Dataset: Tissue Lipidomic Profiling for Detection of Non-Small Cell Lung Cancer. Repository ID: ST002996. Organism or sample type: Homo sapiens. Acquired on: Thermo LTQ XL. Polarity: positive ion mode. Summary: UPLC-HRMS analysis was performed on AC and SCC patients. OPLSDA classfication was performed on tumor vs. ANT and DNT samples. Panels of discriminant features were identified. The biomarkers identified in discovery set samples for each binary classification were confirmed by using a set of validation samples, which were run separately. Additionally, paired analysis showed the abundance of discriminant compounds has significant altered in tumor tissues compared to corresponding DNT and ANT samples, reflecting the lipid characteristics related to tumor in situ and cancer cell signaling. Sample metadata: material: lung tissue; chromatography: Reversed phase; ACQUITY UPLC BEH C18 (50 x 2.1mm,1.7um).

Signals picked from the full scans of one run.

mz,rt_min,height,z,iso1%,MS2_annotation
453.1671,0.66,3.9e8,1,27,
132.1019,0.66,1.4e8,1,7,
437.1931,0.66,1.1e8,1,27,
387.1798,0.66,6.7e7,1,23,
340.2819,0.66,5.2e7,1,21,
384.3080,0.66,4.3e7,1,23,
166.0861,0.66,4.0e7,1,12,
428.3344,0.66,1.9e7,1,27,
404.2065,0.66,1.9e7,1,30,
356.2556,0.66,1.9e7,-,-,
150.0582,0.66,1.6e7,-,-,
546.3057,0.66,1.5e7,1,38,
336.2504,0.66,1.3e7,1,25,
274.2740,0.70,8.0e8,1,17,
415.2112,0.70,1.6e8,1,27,
318.3000,0.70,1.4e8,1,21,
118.0864,0.70,6.3e7,-,-,
230.2476,0.70,5.9e7,1,14,
304.2995,0.70,5.9e7,1,27,
432.2378,0.70,4.4e7,1,25,
362.3260,0.70,3.4e7,1,23,
120.0809,0.70,2.9e7,1,11,
400.2820,0.70,1.9e7,-,-,
344.2792,0.70,1.4e7,1,27,
116.0708,0.73,7.7e7,1,6,
370.2948,0.73,5.9e7,1,23,
137.0457,0.73,5.6e7,1,6,
147.1126,0.73,3.5e7,1,6,
294.2425,0.73,3.2e7,1,20,
272.2581,0.73,2.7e7,1,16,
316.2244,0.73,2.6e7,1,26,
384.4196,0.73,2.6e7,1,21,
332.1983,0.73,2.4e7,-,-,
130.0863,0.73,2.1e7,-,-,
382.4040,0.73,2.0e7,1,29,
333.2029,0.73,1.6e7,-,-,
394.2947,0.73,1.2e7,-,-,
346.3312,0.76,4.5e7,1,21,
184.0731,0.76,3.2e7,-,-,
414.3210,0.76,1.9e7,1,25,C23H44NO5+
685.3914,0.76,1.7e7,1,36,
729.4165,0.76,1.3e7,1,38,
254.2476,0.76,1.2e7,-,-,
302.3050,0.79,1.3e8,1,18,
320.2556,0.79,8.9e7,1,22,
372.3104,0.79,7.9e7,1,25,
336.2294,0.79,7.0e7,1,18,
597.3392,0.79,3.2e7,1,30,
396.3105,0.79,2.7e7,1,26,
641.3653,0.79,2.2e7,1,32,
549.3394,0.79,1.9e7,1,30,
505.3131,0.79,1.6e7,1,33,
593.3655,0.79,1.6e7,1,26,
440.3366,0.79,1.5e7,1,22,
537.3394,0.79,1.2e7,-,-,
296.2581,0.81,2.7e8,1,18,
318.2400,0.81,1.7e8,1,21,
334.2139,0.81,1.6e8,1,21,
278.2475,0.81,4.6e7,1,19,
553.3132,0.81,3.6e7,1,29,
112.0872,0.81,3.5e7,1,8,
509.2871,0.81,3.3e7,1,35,
295.2265,0.81,2.9e7,1,19,
277.2159,0.81,2.5e7,1,17,
279.2315,0.81,2.4e7,1,24,
422.3259,0.81,2.3e7,1,28,
532.3839,0.81,2.0e7,1,33,
488.3576,0.81,2.0e7,1,33,
337.2733,0.81,1.8e7,1,22,
449.2868,0.81,1.7e7,1,32,
576.4100,0.81,1.7e7,1,31,
461.2867,0.81,1.7e7,1,27,
317.2085,0.81,1.5e7,1,18,
417.2608,0.81,1.4e7,-,-,
484.3839,0.81,1.4e7,1,25,
493.3129,0.81,1.3e7,-,-,
440.3577,0.81,1.2e7,1,25,
620.4361,0.81,1.2e7,1,36,
528.4102,0.81,1.2e7,1,35,
416.3366,0.83,5.5e7,1,26,
465.2609,0.83,2.7e7,1,22,
366.4090,0.83,2.2e7,1,31,
421.2345,0.83,2.0e7,1,22,
405.2607,0.83,1.8e7,-,-,
831.4856,0.83,1.7e7,1,43,
444.3316,0.83,1.7e7,1,24,
448.3416,0.85,5.7e7,1,32,
743.4332,0.85,3.4e7,1,38,
787.4594,0.85,2.7e7,1,41,
766.5300,0.85,2.2e7,1,35,
400.3054,0.85,1.4e7,1,34,
810.5561,0.85,1.3e7,1,48,
368.4248,0.87,4.5e8,1,28,
442.3522,0.87,6.9e7,1,28,
655.3808,0.87,4.5e7,1,40,
678.4777,0.87,4.1e7,1,40,
699.4069,0.87,4.1e7,1,40,
544.3393,0.87,3.9e7,1,35,
722.5038,0.87,3.1e7,1,41,
494.3237,0.87,2.0e7,1,30,
